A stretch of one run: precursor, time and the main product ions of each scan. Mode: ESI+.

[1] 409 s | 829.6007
117.088/0.098
125.053/0.030
153.092/0.038
159.136/0.032
166.128/0.036
175.145/0.030
177.106/0.026
186.083/0.029
186.121/0.026
197.155/0.046
215.148/0.042
225.260/0.026
230.221/0.034
233.173/0.033
262.210/0.033
268.186/0.027
273.199/0.026
299.212/0.030
315.243/0.026
344.251/0.037
349.261/0.036
351.250/0.027
397.331/0.026
526.366/0.031
555.087/0.035
621.402/0.033
698.473/0.034
734.473/0.033
757.532/0.026
782.893/0.027
825.641/0.185
826.643/0.161
827.503/0.037
827.550/0.037
827.630/0.105
829.600/1.000

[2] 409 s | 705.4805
87.040/0.046
99.074/0.055
115.071/0.050
115.106/0.053
117.088/0.095
133.085/0.051
171.137/0.329
173.152/0.041
175.130/0.150
177.112/0.042
195.148/0.034
221.139/0.040
227.201/0.097
231.160/0.044
232.128/0.048
233.172/0.085
261.135/0.035
262.135/0.044
267.173/0.043
283.261/0.069
291.216/0.038
325.219/0.036
328.184/0.039
365.136/0.259
366.148/0.085
563.378/0.035
599.443/0.041
702.549/0.037
702.994/0.208
703.418/0.051
703.500/0.197
705.476/1.000

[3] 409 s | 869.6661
101.099/0.043
109.097/0.043
131.071/0.065
157.114/0.090
173.116/0.043
173.149/0.043
175.130/0.078
186.123/0.051
215.145/0.038
227.198/0.090
244.145/0.039
255.234/0.173
264.186/0.041
267.991/0.037
269.250/0.061
283.253/0.064
302.715/0.035
343.227/0.037
361.278/0.039
380.308/0.039
525.297/0.039
563.376/0.045
569.406/0.048
679.457/0.043
679.518/0.043
680.463/0.070
738.527/0.035
861.543/0.035
865.623/0.138
866.104/0.040
866.239/0.041
866.566/0.112
866.617/0.144
867.624/0.262
868.091/0.039
869.665/1.000

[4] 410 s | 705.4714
89.055/0.043
101.093/0.034
108.082/0.114
115.070/0.050
117.085/0.086
127.107/0.038
137.106/0.050
166.126/0.041
171.135/0.257
173.149/0.064
175.131/0.079
194.107/0.034
213.121/0.036
227.202/0.137
233.175/0.136
234.180/0.047
283.265/0.107
290.156/0.043
291.215/0.048
305.872/0.080
339.210/0.034
349.270/0.044
365.138/0.289
366.143/0.070
447.300/0.040
702.501/0.066
702.997/0.179
703.395/0.036
703.501/0.309
705.476/1.000

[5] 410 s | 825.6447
79.071/0.022
99.071/0.022
115.072/0.024
152.093/0.021
157.118/0.032
171.138/0.021
175.131/0.048
195.146/0.027
206.138/0.023
215.150/0.022
217.098/0.024
221.072/0.027
227.199/0.033
255.232/0.055
267.167/0.024
269.247/0.022
272.166/0.022
283.263/0.080
288.151/0.032
303.078/0.034
321.171/0.035
332.236/0.024
354.211/0.022
525.377/0.106
744.593/0.022
779.603/0.023
813.207/0.022
821.656/0.025
822.222/0.122
822.559/0.069
822.595/0.055
822.890/0.044
823.051/0.063
823.349/0.023
823.591/0.136
825.642/1.000

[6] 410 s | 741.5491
87.039/0.038
97.059/0.024
99.072/0.048
108.082/0.083
117.086/0.148
126.068/0.021
137.103/0.048
157.122/0.020
166.126/0.034
171.137/0.030
175.131/0.135
176.136/0.028
227.202/0.041
233.181/0.047
241.213/0.028
255.230/0.022
278.149/0.022
283.261/0.023
292.225/0.039
298.184/0.020
303.217/0.025
309.191/0.021
349.259/0.025
425.303/0.027
431.084/0.024
433.288/0.020
435.299/0.020
483.343/0.020
679.337/0.021
715.553/0.032
737.595/0.022
738.588/0.025
739.541/0.028
739.587/0.041
739.627/0.031
741.549/1.000

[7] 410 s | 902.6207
117.090/0.035
178.123/0.029
186.123/0.027
192.994/0.029
215.147/0.057
227.195/0.043
233.172/0.027
244.161/0.075
255.234/0.077
273.188/0.061
283.264/0.084
291.242/0.036
311.195/0.027
319.199/0.033
322.201/0.029
331.069/0.029
337.341/0.037
351.244/0.028
371.242/0.029
389.277/0.036
390.257/0.037
395.370/0.030
397.330/0.032
435.061/0.030
447.275/0.050
475.329/0.029
563.394/0.064
892.973/0.037
898.579/0.040
899.640/0.422
900.110/0.081
900.152/0.083
900.238/0.043
900.646/0.308
900.822/0.035
902.624/1.000

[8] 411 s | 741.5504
87.040/0.017
99.075/0.041
101.091/0.015
108.082/0.072
115.073/0.037
117.087/0.096
137.103/0.073
157.100/0.017
157.121/0.026
166.126/0.081
173.115/0.032
175.130/0.128
195.156/0.019
204.153/0.017
224.166/0.017
227.201/0.015
233.174/0.109
234.179/0.017
262.195/0.025
283.263/0.026
291.218/0.057
349.259/0.024
350.255/0.018
367.279/0.015
407.298/0.028
425.326/0.016
433.296/0.018
475.136/0.015
541.385/0.015
661.499/0.018
737.477/0.020
737.610/0.026
738.489/0.015
738.597/0.050
739.582/0.036
741.547/1.000

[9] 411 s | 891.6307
81.027/0.289
99.076/0.357
101.093/0.264
115.075/0.235
117.088/0.279
157.119/0.389
175.130/0.521
186.124/0.531
214.136/0.323
215.144/0.345
233.173/0.276
235.161/0.205
244.166/0.692
255.232/0.191
273.185/0.536
283.266/0.203
302.208/0.477
331.222/0.391
387.231/0.269
389.262/0.335
389.777/0.247
447.298/0.252
503.317/0.235
505.344/0.408
563.368/0.291
619.410/0.269
621.419/0.337
679.463/0.359
737.498/0.303
777.548/0.210
795.538/0.301
853.596/0.186
887.596/0.562
888.103/1.000
888.609/0.772
889.104/0.193

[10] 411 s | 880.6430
87.039/0.238
99.076/0.657
101.090/0.201
108.081/0.419
115.070/0.500
117.087/1.000
133.081/0.291
137.102/0.375
160.142/0.137
166.125/0.267
171.136/0.128
175.130/0.893
195.148/0.209
204.153/0.480
215.163/0.128
217.107/0.308
224.169/0.151
227.201/0.203
233.175/0.878
239.199/0.172
255.234/0.157
262.192/0.247
283.263/0.137
291.219/0.166
302.211/0.212
309.276/0.334
310.282/0.227
320.238/0.201
320.748/0.151
328.218/0.125
349.257/0.427
425.300/0.131
483.355/0.145
484.352/0.172
541.398/0.142
635.470/0.131

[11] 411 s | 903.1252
87.037/0.024
99.074/0.049
117.087/0.038
147.100/0.021
157.120/0.027
186.123/0.035
206.139/0.029
215.133/0.032
235.160/0.022
244.181/0.027
255.230/0.038
261.218/0.026
272.182/0.026
273.189/0.023
283.264/0.033
309.282/0.050
418.793/0.021
447.304/0.025
505.354/0.022
677.432/0.027
679.457/0.038
715.443/0.022
737.503/0.058
846.986/0.022
853.587/0.033
854.594/0.032
892.128/0.026
899.118/0.024
899.640/0.221
900.081/0.026
900.136/0.173
900.542/0.027
900.648/0.236
901.137/0.042
901.615/0.446
903.125/1.000

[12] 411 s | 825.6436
101.090/0.035
118.090/0.037
137.103/0.082
157.116/0.038
166.125/0.042
195.146/0.033
204.158/0.049
224.175/0.058
233.178/0.038
273.183/0.061
283.259/0.052
317.890/0.036
347.215/0.052
349.206/0.038
356.294/0.043
357.204/0.035
399.220/0.046
437.137/0.037
504.668/0.037
525.377/0.165
526.380/0.071
527.383/0.033
560.844/0.038
592.419/0.038
629.445/0.036
683.435/0.033
778.579/0.043
795.539/0.042
821.553/0.085
821.598/0.100
822.064/0.033
822.556/0.214
822.929/0.056
823.499/0.094
823.590/0.226
825.639/1.000

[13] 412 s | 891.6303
99.076/0.438
101.090/0.292
115.070/0.488
117.086/0.593
157.120/0.352
159.135/0.282
175.134/0.489
186.122/0.473
215.143/0.594
233.175/0.358
243.156/0.209
244.167/0.667
272.180/0.184
273.185/0.482
291.216/0.274
302.205/0.583
330.221/0.187
331.229/0.280
360.254/0.247
360.749/0.185
389.265/0.197
445.274/0.244
447.304/0.318
503.322/0.184
505.340/0.226
561.371/0.177
563.375/0.410
621.418/0.473
679.457/0.350
737.498/0.336
738.496/0.204
795.540/0.220
853.588/0.252
887.596/0.712
888.101/1.000
888.601/0.648

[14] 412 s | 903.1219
81.027/0.014
117.084/0.013
159.133/0.019
166.087/0.016
206.142/0.014
215.140/0.022
235.175/0.014
243.162/0.013
255.232/0.033
273.182/0.015
311.314/0.016
447.292/0.029
505.308/0.016
507.343/0.020
509.661/0.014
563.368/0.026
621.420/0.032
679.465/0.022
737.503/0.037
795.537/0.043
795.594/0.019
823.054/0.014
853.585/0.013
854.578/0.013
882.037/0.013
892.634/0.016
899.107/0.021
899.542/0.028
899.645/0.114
900.090/0.014
900.143/0.050
900.576/0.028
900.646/0.146
901.137/0.019
901.617/0.216
903.123/1.000

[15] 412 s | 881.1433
87.039/0.252
99.076/0.270
101.091/0.235
108.081/0.351
115.071/0.327
117.088/0.596
137.104/0.426
157.122/0.415
166.125/0.200
173.113/0.144
175.131/0.988
195.145/0.173
204.152/0.477
217.099/0.176
224.167/0.087
227.201/0.245
231.156/0.198
233.173/1.000
234.172/0.111
255.232/0.128
262.195/0.374
273.188/0.099
283.260/0.136
291.216/0.349
295.259/0.109
320.229/0.091
347.247/0.121
349.255/0.164
367.272/0.102
407.298/0.151
483.354/0.163
541.395/0.097
657.477/0.094
878.035/0.097
878.088/0.089
879.580/0.263

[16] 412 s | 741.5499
87.034/0.032
99.075/0.036
108.082/0.084
115.069/0.058
117.086/0.139
118.090/0.032
137.103/0.081
138.094/0.022
157.118/0.053
159.137/0.023
166.125/0.039
171.132/0.024
173.076/0.021
175.130/0.186
176.134/0.039
177.114/0.032
194.106/0.021
195.148/0.042
204.150/0.019
233.174/0.105
234.178/0.020
255.230/0.033
291.209/0.034
395.359/0.021
433.299/0.020
434.310/0.019
437.320/0.020
483.343/0.025
541.379/0.019
661.441/0.031
661.478/0.063
737.499/0.021
737.577/0.022
738.596/0.109
739.600/0.037
741.549/1.000

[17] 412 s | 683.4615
87.040/0.184
88.042/0.045
99.076/0.230
101.087/0.042
108.082/0.663
115.071/0.233
117.087/0.705
137.105/0.282
157.121/0.106
159.136/0.072
166.124/0.129
171.134/0.156
173.148/0.118
175.131/0.748
176.134/0.051
195.151/0.097
204.151/0.055
215.160/0.046
233.173/0.399
234.185/0.092
243.185/0.047
262.188/0.052
291.218/0.185
292.216/0.063
337.109/0.108
340.119/0.048
349.256/0.099
365.132/0.155
366.142/0.187
368.677/0.042
680.464/0.058
680.979/0.098
681.030/0.105
681.488/0.079
681.567/0.319
683.461/1.000

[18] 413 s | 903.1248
99.076/0.012
117.088/0.011
157.095/0.013
157.125/0.013
175.128/0.025
185.114/0.009
186.124/0.012
206.140/0.012
244.182/0.011
309.281/0.016
317.887/0.009
349.264/0.009
389.257/0.011
447.291/0.018
503.320/0.009
505.348/0.020
619.407/0.014
621.421/0.031
622.423/0.009
679.455/0.020
735.484/0.012
737.504/0.018
792.445/0.012
795.530/0.020
853.597/0.010
854.530/0.009
881.131/0.009
899.121/0.012
899.647/0.081
900.057/0.009
900.142/0.103
900.645/0.105
901.152/0.050
901.469/0.011
901.610/0.139
903.122/1.000

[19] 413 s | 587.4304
77.054/0.077
87.039/0.083
89.057/0.112
99.075/0.382
101.060/0.139
101.091/0.228
108.081/0.668
113.057/0.095
115.073/0.192
117.089/1.000
133.086/0.118
137.103/0.266
138.051/0.083
139.143/0.086
149.129/0.080
157.121/0.169
158.980/0.092
165.123/0.101
166.127/0.278
169.197/0.077
175.131/0.601
177.004/0.074
199.172/0.074
204.153/0.109
233.175/0.376
261.898/0.109
267.269/0.074
292.153/0.077
366.184/0.083
367.265/0.107
425.323/0.118
426.223/0.098
542.861/0.074
558.018/0.243
568.518/0.083
584.377/0.101

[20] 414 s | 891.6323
99.075/0.372
101.091/0.601
115.071/0.266
117.087/0.922
157.117/0.354
159.137/0.431
175.131/0.736
186.120/0.729
206.136/0.292
215.143/0.862
233.174/0.512
244.164/0.869
273.186/1.000
302.208/0.875
302.708/0.346
331.229/0.553
360.251/0.470
389.259/0.343
447.298/0.417
503.325/0.279
505.338/0.462
534.378/0.278
561.365/0.266
563.379/0.585
621.422/0.358
677.447/0.296
679.459/0.716
680.459/0.235
737.499/0.553
738.509/0.244
795.545/0.356
853.587/0.313
887.601/0.828
888.102/0.799
888.606/0.365
889.107/0.278

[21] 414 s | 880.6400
87.039/0.140
99.077/0.155
101.090/0.242
108.082/0.309
115.072/0.432
117.088/0.751
137.106/0.378
157.120/0.122
159.135/0.187
166.125/0.280
173.114/0.108
175.131/1.000
195.148/0.142
200.119/0.109
204.154/0.346
215.163/0.089
224.168/0.149
229.141/0.086
231.161/0.106
233.173/0.838
234.176/0.133
262.196/0.322
271.200/0.083
291.215/0.560
291.718/0.121
309.224/0.107
309.275/0.076
320.240/0.275
320.742/0.082
349.259/0.255
367.271/0.117
407.302/0.155
425.313/0.189
483.356/0.093
523.386/0.076
877.533/0.093

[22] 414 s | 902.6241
117.087/0.016
157.104/0.009
157.119/0.012
175.131/0.013
186.123/0.010
227.200/0.012
244.161/0.009
255.224/0.011
273.191/0.014
307.261/0.008
388.245/0.009
389.249/0.019
445.279/0.008
447.295/0.017
503.317/0.013
505.329/0.019
505.366/0.009
506.350/0.008
561.372/0.009
563.374/0.012
621.414/0.027
622.414/0.015
679.462/0.035
719.487/0.008
737.511/0.021
738.525/0.012
795.542/0.017
796.535/0.010
835.566/0.008
853.584/0.017
899.111/0.010
899.643/0.034
900.137/0.070
900.646/0.106
900.930/0.011
902.623/1.000

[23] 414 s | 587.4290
87.037/0.149
89.056/0.059
95.077/0.055
99.075/0.084
101.095/0.109
108.081/1.000
115.075/0.130
117.088/0.556
117.134/0.074
118.089/0.055
137.102/0.385
143.108/0.082
157.121/0.208
158.114/0.053
166.125/0.417
175.132/0.448
176.129/0.061
195.144/0.208
199.169/0.112
204.152/0.065
215.144/0.055
233.173/0.328
239.110/0.053
251.172/0.078
291.223/0.099
309.226/0.074
343.212/0.059
367.266/0.065
373.966/0.053
425.305/0.097
483.346/0.076
495.822/0.069
507.428/0.067
558.013/0.171
569.861/0.059
584.380/0.076

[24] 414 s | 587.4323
75.035/0.048
87.040/0.321
97.059/0.071
99.074/0.227
101.094/0.071
108.082/1.000
115.072/0.291
116.076/0.046
117.087/0.816
118.089/0.056
133.082/0.051
137.105/0.511
157.120/0.259
159.082/0.045
159.135/0.052
166.125/0.198
173.115/0.058
175.132/0.676
176.135/0.095
195.149/0.111
204.149/0.131
215.162/0.079
227.200/0.058
231.157/0.097
233.174/0.316
251.189/0.053
262.199/0.080
291.216/0.064
292.214/0.083
349.254/0.059
411.367/0.083
425.312/0.184
426.322/0.103
483.350/0.098
541.403/0.071
558.027/0.100

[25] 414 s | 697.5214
89.054/0.022
108.083/0.031
117.086/0.021
137.105/0.033
157.124/0.024
175.121/0.021
241.223/0.027
247.827/0.075
248.164/0.046
253.213/0.027
267.186/0.024
273.190/0.036
279.193/0.021
300.863/0.021
302.712/0.021
351.218/0.031
380.743/0.022
400.256/0.028
409.264/0.066
409.761/0.033
438.285/0.073
466.301/0.043
467.304/0.027
496.335/0.026
506.331/0.021
525.354/0.056
525.845/0.026
549.081/0.024
554.379/0.026
617.461/0.047
618.452/0.026
619.491/0.026
679.424/0.024
694.557/0.026
695.586/0.033
697.524/1.000

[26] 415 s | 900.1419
137.104/0.135
157.100/0.199
157.118/0.211
175.132/0.254
186.122/0.322
215.144/0.167
215.168/0.181
244.171/0.181
273.187/0.284
300.225/0.126
302.199/0.140
360.254/0.158
389.253/0.368
402.813/0.135
445.264/0.146
447.293/0.140
505.333/0.488
563.380/0.307
621.416/0.371
622.419/0.123
623.427/0.129
679.461/0.170
679.509/0.143
680.460/0.140
737.495/0.225
738.509/0.263
795.543/0.199
832.445/0.126
896.583/0.129
897.340/0.123
897.664/0.146
898.163/0.249
900.135/1.000

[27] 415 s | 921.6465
99.075/0.254
101.094/0.135
115.069/0.161
157.120/0.216
175.129/0.325
176.134/0.150
177.109/0.190
186.122/0.677
215.146/0.283
227.200/1.000
233.174/0.387
244.164/0.392
273.186/0.356
291.220/0.176
302.212/0.245
331.216/0.200
331.732/0.257
360.254/0.333
360.755/0.150
389.253/0.266
418.292/0.147
447.295/0.371
476.331/0.145
505.341/0.413
534.376/0.164
563.398/0.207
564.373/0.138
619.402/0.181
621.424/0.166
679.456/0.297
737.495/0.271
738.502/0.140
795.535/0.285
891.637/0.297
917.634/0.159
918.106/0.432

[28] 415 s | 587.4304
77.056/0.082
87.039/0.260
89.055/0.053
97.062/0.070
99.076/0.323
101.090/0.102
108.082/0.704
115.070/0.172
117.087/1.000
118.090/0.097
135.100/0.076
137.104/0.918
157.124/0.143
159.141/0.088
166.125/0.622
175.130/0.924
176.135/0.088
195.149/0.205
199.167/0.067
204.154/0.115
215.165/0.056
216.170/0.077
233.175/0.511
262.204/0.093
291.218/0.153
291.248/0.062
309.228/0.132
349.266/0.082
367.272/0.156
411.361/0.067
412.364/0.097
465.347/0.070
558.022/0.088
559.010/0.061
567.548/0.055
584.443/0.056

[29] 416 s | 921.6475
87.039/0.114
89.053/0.082
99.077/0.094
117.086/0.196
133.082/0.168
157.110/0.083
159.133/0.078
175.135/0.136
177.110/0.112
186.125/0.107
215.143/0.266
227.200/1.000
228.206/0.219
233.171/0.225
244.160/0.109
271.225/0.112
283.264/0.116
302.207/0.235
331.225/0.165
331.727/0.136
371.242/0.096
389.251/0.156
418.293/0.093
447.300/0.194
505.343/0.213
506.326/0.114
563.392/0.099
621.419/0.149
679.471/0.149
737.491/0.192
738.510/0.074
853.591/0.139
891.625/0.085
911.638/0.075
918.112/0.373
918.606/0.120

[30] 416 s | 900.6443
83.079/0.274
117.086/0.245
175.126/0.252
186.124/0.474
206.141/0.171
215.144/0.197
227.201/0.194
233.177/0.145
255.103/0.152
273.188/0.200
293.205/0.139
302.210/0.342
309.282/0.187
389.244/0.210
445.276/0.152
447.295/0.474
448.293/0.145
505.331/0.290
563.375/0.516
564.389/0.207
621.420/0.616
679.457/0.316
680.458/0.239
737.497/0.326
738.519/0.190
795.540/0.226
796.549/0.252
837.081/0.152
853.575/0.319
854.076/0.155
892.155/0.165
898.163/0.136
900.643/1.000

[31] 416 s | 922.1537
101.090/0.178
133.082/0.174
157.099/0.120
157.118/0.203
175.133/0.292
177.112/0.200
186.123/0.230
206.138/0.102
227.201/0.973
228.202/0.227
233.174/0.165
235.160/0.148
244.168/0.180
273.188/0.167
283.262/0.129
302.209/0.267
309.279/0.133
331.226/0.134
389.264/0.139
418.290/0.118
447.290/0.283
505.338/0.220
563.382/0.148
619.405/0.144
621.426/0.173
679.465/0.212
737.503/0.288
795.547/0.160
891.631/0.160
892.145/0.118
917.618/0.261
918.110/1.000
918.606/0.539
919.108/0.349
919.626/0.143
919.681/0.103

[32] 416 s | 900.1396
99.076/0.213
101.089/0.190
117.087/0.226
133.083/0.131
157.099/0.169
175.132/0.205
177.109/0.131
186.121/0.177
215.146/0.196
227.198/0.787
228.206/0.150
233.173/0.342
235.156/0.112
244.164/0.131
273.184/0.120
291.222/0.137
331.250/0.135
340.732/0.120
367.271/0.110
389.250/0.219
447.292/0.175
505.333/0.188
563.377/0.238
621.427/0.120
679.463/0.188
680.468/0.129
737.502/0.297
738.514/0.173
795.545/0.175
892.149/0.114
896.097/0.260
896.582/0.281
897.670/0.127
898.174/0.120
898.619/0.112
900.140/1.000

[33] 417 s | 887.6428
99.076/0.089
101.093/0.057
115.070/0.083
117.087/0.154
157.101/0.049
157.119/0.063
159.133/0.050
175.132/0.153
186.123/0.175
206.139/0.104
215.146/0.088
233.174/0.116
244.167/0.147
255.228/0.049
273.187/0.127
291.216/0.048
302.209/0.184
302.708/0.043
331.222/0.060
360.255/0.043
389.255/0.112
447.297/0.157
505.336/0.114
506.334/0.053
563.379/0.166
621.419/0.125
622.415/0.040
679.459/0.128
680.459/0.037
737.504/0.107
738.504/0.049
795.541/0.112
853.582/0.091
854.589/0.052
883.689/0.074
887.640/1.000

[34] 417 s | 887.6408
81.026/0.032
87.038/0.047
99.076/0.055
101.092/0.060
117.087/0.159
157.102/0.082
157.120/0.076
175.129/0.108
186.125/0.159
206.140/0.065
215.143/0.160
227.201/0.067
233.173/0.127
244.164/0.119
255.230/0.055
264.183/0.040
273.190/0.079
291.215/0.045
302.208/0.080
331.219/0.054
360.240/0.037
389.252/0.086
429.280/0.037
447.297/0.073
505.333/0.110
561.364/0.038
563.377/0.094
621.421/0.132
679.459/0.091
680.466/0.037
737.504/0.093
795.546/0.083
796.547/0.040
853.585/0.051
883.677/0.053
887.641/1.000

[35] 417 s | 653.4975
123.111/0.016
170.994/0.016
171.132/0.014
175.139/0.015
179.072/0.015
209.121/0.018
227.207/0.016
241.217/0.020
242.216/0.019
281.259/0.015
287.131/0.014
311.150/0.017
337.105/0.471
338.108/0.057
338.161/0.015
338.242/0.014
339.160/0.015
353.201/0.015
369.294/0.020
373.184/0.018
391.312/0.015
433.334/0.018
475.252/0.014
505.314/0.016
524.345/0.018
573.405/0.018
580.530/0.015
632.352/0.016
642.007/0.016
650.024/0.021
650.399/0.017
650.587/0.016
650.905/0.020
651.425/0.021
651.574/0.014
653.496/1.000

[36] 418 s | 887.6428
99.075/0.045
101.092/0.044
115.069/0.033
117.087/0.107
157.119/0.053
159.137/0.041
175.131/0.075
186.124/0.103
206.137/0.028
215.144/0.050
227.202/0.102
233.172/0.044
244.165/0.112
255.232/0.029
264.183/0.044
270.709/0.032
273.188/0.157
291.219/0.027
293.200/0.032
302.207/0.091
328.750/0.030
331.228/0.040
360.254/0.039
389.256/0.047
447.295/0.066
505.331/0.057
563.381/0.048
621.419/0.075
679.458/0.074
680.468/0.031
737.508/0.070
738.511/0.039
795.543/0.051
853.586/0.033
883.688/0.032
887.643/1.000

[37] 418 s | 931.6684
87.037/0.007
89.054/0.007
117.085/0.008
133.081/0.018
177.109/0.013
227.199/0.073
228.215/0.005
255.234/0.010
261.051/0.007
265.703/0.006
283.261/0.024
301.200/0.009
309.282/0.013
310.284/0.006
331.239/0.007
334.270/0.006
357.335/0.010
367.243/0.005
375.237/0.007
378.280/0.005
454.309/0.006
456.745/0.005
528.339/0.006
536.388/0.006
609.360/0.006
654.442/0.007
853.578/0.006
906.633/0.006
927.599/0.009
927.710/0.018
928.630/0.009
928.713/0.011
929.123/0.012
929.653/0.030
930.094/0.013
931.670/1.000

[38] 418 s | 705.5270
87.040/0.080
101.093/0.173
108.080/0.206
115.106/0.413
117.088/1.000
161.077/0.074
166.126/0.107
173.152/0.608
174.158/0.101
175.133/0.610
203.093/0.097
203.161/0.208
227.197/0.141
231.163/0.088
231.192/0.143
233.174/0.438
234.183/0.133
249.068/0.088
255.237/0.088
262.191/0.097
262.213/0.076
269.242/0.076
283.263/0.419
291.213/0.145
292.217/0.091
349.259/0.156
357.201/0.145
365.134/0.432
366.147/0.080
386.289/0.076
419.229/0.078
445.288/0.074
467.352/0.080
539.267/0.076
697.517/0.088
705.525/0.124

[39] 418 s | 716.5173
79.060/0.127
81.025/0.277
99.074/0.140
115.106/0.384
117.087/1.000
159.133/0.114
173.152/0.814
174.156/0.257
175.131/0.420
185.134/0.313
214.154/0.619
227.799/0.130
231.195/0.173
232.191/0.166
233.174/0.254
243.177/0.655
272.192/0.244
273.184/0.117
273.218/0.117
282.189/0.117
283.264/0.186
291.228/0.156
301.721/0.130
311.224/0.147
347.280/0.121
359.264/0.254
371.256/0.140
409.364/0.111
429.282/0.202
468.310/0.111
487.291/0.111
496.337/0.124
712.985/0.199
713.491/0.124
713.549/0.277
714.551/0.169

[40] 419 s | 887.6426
99.075/0.021
101.092/0.041
115.069/0.027
117.088/0.092
157.101/0.019
157.120/0.050
175.132/0.046
186.122/0.062
206.142/0.028
215.146/0.073
227.199/0.141
228.204/0.020
233.175/0.043
244.164/0.068
251.184/0.017
255.231/0.017
270.707/0.025
273.189/0.087
291.215/0.025
302.208/0.048
331.226/0.040
331.729/0.016
360.253/0.035
389.256/0.042
389.773/0.021
447.295/0.037
505.341/0.051
563.379/0.041
621.417/0.044
679.462/0.044
680.461/0.021
737.500/0.047
795.538/0.029
853.589/0.020
885.607/0.016
887.642/1.000

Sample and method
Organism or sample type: Homo sapiens
Mass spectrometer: maXis
Clinical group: healthy
Material: skin
Data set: DrugMetabolism
Keywords: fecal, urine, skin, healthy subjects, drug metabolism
